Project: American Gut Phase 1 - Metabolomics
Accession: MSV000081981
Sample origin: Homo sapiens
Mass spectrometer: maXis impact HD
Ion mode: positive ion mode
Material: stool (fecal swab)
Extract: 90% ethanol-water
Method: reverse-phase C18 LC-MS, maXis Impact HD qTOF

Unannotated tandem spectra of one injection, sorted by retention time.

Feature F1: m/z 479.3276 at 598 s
89.0570 4%; 98.9837 23%; 124.9366 6%; 146.1149 4%; 242.2852 4%; 246.1968 3%; 311.1356 12%; 321.1730 3%; 431.3437 6%; 436.3844 4%; 476.3990 3%; 476.4969 4%; 476.7893 3%; 479.3230 100%

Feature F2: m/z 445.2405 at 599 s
136.0818 7%; 140.0692 6%; 181.0463 6%; 246.1590 8%; 271.1029 6%; 300.1409 6%; 311.0122 6%; 399.2417 18%; 400.1490 7%; 442.4317 8%; 443.2327 6%; 443.2985 31%; 443.3359 28%; 445.2404 100%

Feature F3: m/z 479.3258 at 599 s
85.1004 3%; 89.0542 4%; 98.9815 11%; 124.9363 5%; 140.0675 4%; 177.1124 4%; 219.0834 3%; 226.2263 4%; 263.9581 3%; 311.1321 14%; 431.3467 4%; 435.3680 3%; 477.5160 3%; 479.3233 100%

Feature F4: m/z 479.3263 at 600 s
98.9819 7%; 116.9927 2%; 149.0192 2%; 149.1236 2%; 167.0647 2%; 204.1490 2%; 241.0493 3%; 267.1769 2%; 311.1396 6%; 312.3026 2%; 361.2141 3%; 476.2686 2%; 477.3087 2%; 479.3238 100%

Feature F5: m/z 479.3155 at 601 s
98.9821 100%; 124.9359 32%; 177.1122 16%; 227.0193 23%; 240.9790 22%; 267.1489 21%; 267.1712 17%; 311.1384 71%; 325.3251 18%; 358.2923 23%; 471.1808 16%; 476.3464 31%; 476.4923 27%; 477.5027 30%

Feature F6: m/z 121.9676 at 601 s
83.0594 8%; 121.9665 100%

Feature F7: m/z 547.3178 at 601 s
199.0943 8%; 298.3435 9%; 299.1324 10%; 312.2941 8%; 321.1642 7%; 409.0174 8%; 411.2425 10%; 479.3263 100%; 480.3236 16%; 529.5074 8%; 544.5248 12%; 545.3704 10%; 545.5191 14%; 547.3110 33%

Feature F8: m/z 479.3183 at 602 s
87.0443 2%; 98.9812 6%; 124.9386 3%; 180.8614 2%; 208.0584 2%; 234.2242 3%; 311.1346 6%; 312.1452 2%; 353.8907 2%; 411.2079 3%; 432.3521 2%; 436.3589 4%; 465.4332 2%; 479.3229 100%

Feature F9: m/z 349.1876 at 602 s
116.8454 9%; 184.0659 6%; 199.1623 7%; 214.9891 9%; 227.1317 5%; 248.1187 8%; 347.1615 7%; 349.1838 100%

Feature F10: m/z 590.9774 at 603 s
99.1124 33%; 254.1933 24%; 310.3137 38%; 312.2604 30%; 328.3228 28%; 410.2287 33%; 575.5663 28%; 587.3658 30%; 587.4057 72%; 587.5384 100%; 588.4048 31%; 588.5463 57%; 589.3802 90%; 589.4371 36%

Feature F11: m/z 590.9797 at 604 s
85.0979 20%; 87.0420 18%; 253.2879 22%; 276.9471 21%; 327.3401 28%; 352.8067 18%; 479.3271 34%; 485.4745 20%; 502.8833 18%; 563.3991 30%; 587.5496 65%; 588.4099 59%; 588.5562 100%; 589.3815 30%

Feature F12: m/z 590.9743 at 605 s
117.0855 28%; 253.2876 28%; 291.2085 30%; 312.7607 29%; 341.7894 30%; 369.3730 46%; 394.4102 29%; 523.3279 32%; 587.5507 97%; 588.4282 35%; 588.5638 73%; 589.0503 29%; 589.3478 29%; 589.3865 100%

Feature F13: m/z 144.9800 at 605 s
121.9654 100%; 122.9685 3%; 123.9630 3%; 131.9606 24%; 144.9813 25%

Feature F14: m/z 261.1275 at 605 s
99.0444 100%; 124.0873 62%; 179.1020 66%; 204.0840 62%

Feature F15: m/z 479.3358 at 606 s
80.9718 22%; 98.9836 100%; 124.9392 76%; 242.9311 22%; 268.1746 36%; 283.1661 22%; 284.9051 21%; 311.1386 74%; 329.1506 22%; 431.3564 37%; 432.3521 42%; 465.2244 21%; 476.3047 25%; 476.4135 21%

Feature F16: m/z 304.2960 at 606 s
82.9454 10%; 105.0016 12%; 147.0134 11%; 190.0254 8%; 207.1210 11%; 212.2354 25%; 214.9962 8%; 237.0964 14%; 261.2122 10%; 302.3075 29%; 304.2994 100%

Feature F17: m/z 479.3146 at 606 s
98.9830 100%; 113.1331 17%; 124.9345 46%; 125.0431 22%; 184.9758 15%; 196.1126 18%; 217.1571 15%; 226.2102 18%; 226.9520 14%; 267.1673 22%; 345.0072 16%; 359.2209 15%; 412.8429 23%; 477.4587 18%

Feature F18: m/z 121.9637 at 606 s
107.0605 5%; 121.9661 100%

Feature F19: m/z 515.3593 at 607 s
135.1173 6%; 159.0339 8%; 213.0389 6%; 233.0377 8%; 282.2779 6%; 344.9394 11%; 353.2788 7%; 381.1844 6%; 445.1657 8%; 448.9609 8%; 471.8073 7%; 511.6537 5%; 512.5078 17%; 515.3551 100%

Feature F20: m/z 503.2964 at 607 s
82.9395 81%; 90.9767 58%; 162.9084 53%; 164.1039 65%; 200.0519 58%; 284.3248 65%; 353.2401 81%; 371.2379 67%; 421.1748 72%; 437.1948 56%; 463.9956 56%; 470.7953 79%; 501.3679 100%; 501.3965 98%

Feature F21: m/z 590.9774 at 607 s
85.0984 55%; 99.1173 32%; 152.0787 30%; 175.1303 30%; 311.3304 46%; 369.3695 56%; 489.4457 31%; 572.9758 30%; 587.4129 30%; 587.5469 48%; 588.4002 32%; 588.5544 62%; 588.8853 71%; 589.4029 100%

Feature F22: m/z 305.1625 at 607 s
90.9822 37%; 91.0534 100%; 92.0569 26%; 104.0017 37%; 147.0170 35%; 149.9258 22%; 168.0302 36%; 170.0304 58%; 212.2315 40%; 238.9620 27%; 243.7717 28%; 281.0345 42%; 303.0982 23%

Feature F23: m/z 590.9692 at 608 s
85.1014 29%; 183.2157 43%; 311.3348 44%; 312.3302 42%; 507.0002 36%; 567.3502 35%; 587.5603 100%; 588.0577 33%; 588.4362 33%; 588.9046 36%; 589.2504 37%; 589.3335 64%; 589.3927 62%; 590.9634 31%

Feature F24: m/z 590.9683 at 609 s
169.1944 63%; 253.2833 57%; 341.7912 38%; 369.3765 36%; 389.2866 37%; 427.4203 41%; 459.2973 46%; 573.5770 43%; 587.4155 42%; 587.5499 98%; 588.3942 99%; 588.5469 100%; 588.5896 53%; 589.4094 67%

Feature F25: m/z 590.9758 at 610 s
85.1010 30%; 99.1086 29%; 117.0884 29%; 183.2020 29%; 233.1745 29%; 424.2290 30%; 582.4631 43%; 587.4386 39%; 587.5536 100%; 588.3800 63%; 588.5511 70%; 588.8833 31%; 589.0449 29%; 589.3613 65%

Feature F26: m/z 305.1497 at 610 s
87.9771 38%; 91.0524 29%; 105.0040 49%; 158.9646 44%; 168.0377 85%; 170.0311 68%; 190.0154 82%; 212.2425 100%; 222.9725 31%; 234.8759 47%; 258.0107 35%; 290.2848 35%; 303.1423 71%

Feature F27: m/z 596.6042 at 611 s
256.2640 3%; 578.5875 6%; 579.5876 4%; 593.4525 100%; 593.5854 3%; 593.9536 66%; 594.4593 35%; 594.9548 12%; 596.5975 13%

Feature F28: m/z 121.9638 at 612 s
81.0443 6%; 82.0516 5%; 93.0676 5%; 121.9645 100%

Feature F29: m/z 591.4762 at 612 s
81.0317 48%; 85.0991 43%; 113.1383 43%; 117.0892 51%; 155.1867 40%; 335.2633 43%; 341.2717 41%; 369.3686 81%; 537.3553 41%; 582.9583 77%; 588.3972 56%; 588.5562 41%; 589.3763 97%; 589.4111 100%

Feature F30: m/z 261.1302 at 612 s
90.9775 10%; 136.0429 6%; 192.1705 4%; 221.1539 6%; 237.0468 4%; 259.2769 4%; 261.1314 100%

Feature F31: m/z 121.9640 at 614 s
80.9480 5%; 121.9652 100%

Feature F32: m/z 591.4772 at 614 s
81.0289 51%; 117.0901 82%; 118.0926 46%; 253.2866 100%; 310.3159 60%; 313.2009 49%; 369.3695 69%; 427.4178 52%; 563.2124 62%; 582.9683 65%; 588.3871 74%; 588.5620 85%; 589.3793 71%; 589.5524 86%

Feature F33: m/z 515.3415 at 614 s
80.9499 51%; 212.2042 64%; 278.9080 49%; 283.0224 64%; 427.2635 56%; 437.3543 47%; 448.0577 47%; 456.0875 60%; 467.4359 73%; 479.3216 76%; 490.8337 44%; 512.5099 100%; 513.3217 47%; 513.4755 56%

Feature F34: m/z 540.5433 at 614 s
214.1700 20%; 242.2888 26%; 256.2658 48%; 257.2131 20%; 257.2657 21%; 264.2574 22%; 266.2899 39%; 284.2854 29%; 299.3057 24%; 492.9537 26%; 522.5278 100%; 523.5126 20%; 537.5309 36%; 538.4395 24%

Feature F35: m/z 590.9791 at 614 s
85.1014 47%; 126.1368 35%; 139.1447 30%; 197.2302 27%; 212.2210 38%; 277.9625 36%; 391.2279 32%; 467.3792 34%; 546.9673 32%; 587.4074 33%; 587.5578 68%; 588.5645 81%; 589.3931 100%; 589.4464 47%

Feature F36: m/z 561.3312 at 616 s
126.0632 6%; 152.9692 7%; 168.0417 8%; 285.1389 5%; 310.3083 10%; 417.2032 8%; 457.2818 12%; 458.2818 8%; 479.3157 5%; 515.3053 8%; 559.2372 5%; 559.3887 55%; 559.5267 29%; 561.3270 100%

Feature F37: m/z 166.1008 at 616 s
84.0414 8%; 85.0381 6%; 107.0607 7%; 124.0853 100%; 125.0715 13%; 148.0868 27%; 151.0145 8%

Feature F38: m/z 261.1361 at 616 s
163.0936 100%; 245.1504 67%

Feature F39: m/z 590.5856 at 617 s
131.0844 25%; 158.1155 27%; 310.3121 36%; 311.3247 47%; 369.3779 33%; 431.2958 25%; 479.3268 24%; 545.3555 36%; 547.5683 24%; 587.4146 100%; 587.5455 91%; 588.4155 53%; 588.5496 99%; 590.5797 78%

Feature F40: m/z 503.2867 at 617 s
146.9866 7%; 264.9699 10%; 275.1120 9%; 298.9705 8%; 319.3086 7%; 325.0981 7%; 361.2219 13%; 399.2379 17%; 436.1269 7%; 443.3304 8%; 457.2739 15%; 458.2890 7%; 501.3198 20%; 503.2837 100%

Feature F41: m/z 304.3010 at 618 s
90.9709 16%; 106.0093 13%; 147.0081 15%; 151.9621 16%; 151.9798 18%; 169.0355 16%; 190.0177 32%; 204.1261 18%; 212.2393 21%; 215.9993 18%; 257.0695 12%; 258.0181 26%; 302.3071 64%; 304.2971 100%

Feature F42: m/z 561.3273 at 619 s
126.0681 10%; 205.9834 6%; 276.0547 7%; 277.2852 7%; 401.2104 6%; 416.0284 6%; 457.2739 8%; 515.3130 10%; 516.3242 12%; 526.4791 10%; 559.3851 98%; 559.4324 14%; 559.5135 54%; 561.3262 100%

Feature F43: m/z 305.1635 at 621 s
82.0270 25%; 91.0506 37%; 168.0419 56%; 180.0898 16%; 190.0205 44%; 212.2379 100%; 214.2362 17%; 237.1529 13%; 261.1478 26%; 261.1753 13%; 303.0863 15%

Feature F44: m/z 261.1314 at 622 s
90.9795 11%; 158.9619 6%; 190.9939 7%; 192.9079 5%; 202.0895 8%; 261.1310 100%

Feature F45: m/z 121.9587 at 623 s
121.9656 100%; 122.0982 6%

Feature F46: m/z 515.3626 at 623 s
84.0749 71%; 87.9756 59%; 146.0816 47%; 187.0327 43%; 229.0672 39%; 256.2668 39%; 283.2655 49%; 313.3249 57%; 327.2035 43%; 331.0486 59%; 382.3417 57%; 501.5175 47%; 512.5129 100%; 513.5199 57%

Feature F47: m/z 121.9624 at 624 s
82.0582 4%; 121.9650 100%

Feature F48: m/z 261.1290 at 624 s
149.0164 5%; 160.1116 6%; 217.0839 4%; 235.1791 4%; 261.1318 100%

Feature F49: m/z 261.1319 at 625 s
90.9708 5%; 130.0623 7%; 179.1229 5%; 192.0464 11%; 203.1421 5%; 225.1371 5%; 261.1319 100%

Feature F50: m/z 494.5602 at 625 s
90.9760 4%; 130.1267 5%; 153.0874 3%; 158.9623 5%; 198.7678 3%; 233.0340 4%; 322.1590 5%; 383.8324 5%; 437.2535 4%; 447.2948 3%; 453.3593 6%; 492.2846 3%; 492.5810 4%; 494.5651 100%

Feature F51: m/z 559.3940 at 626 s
87.0426 46%; 217.1598 39%; 261.1747 61%; 311.2963 41%; 395.2450 46%; 469.3251 36%; 513.5218 62%; 515.3129 88%; 519.2729 52%; 526.8176 45%; 543.5171 54%; 556.2802 45%; 556.4465 73%; 557.3986 100%

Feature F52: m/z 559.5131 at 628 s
80.9463 5%; 141.1595 4%; 209.1302 4%; 226.9534 10%; 280.2582 4%; 358.9611 5%; 423.2295 4%; 458.2773 4%; 515.3225 5%; 517.3272 5%; 539.5210 5%; 556.3781 9%; 557.4318 5%; 559.5200 100%

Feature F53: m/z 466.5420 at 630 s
90.9730 61%; 179.1163 77%; 203.1783 97%; 205.1178 77%; 239.1513 77%; 267.1410 97%; 267.1685 97%; 270.0156 71%; 270.0365 84%; 272.0097 81%; 399.9286 68%; 407.2203 100%; 408.9547 71%; 422.9623 81%
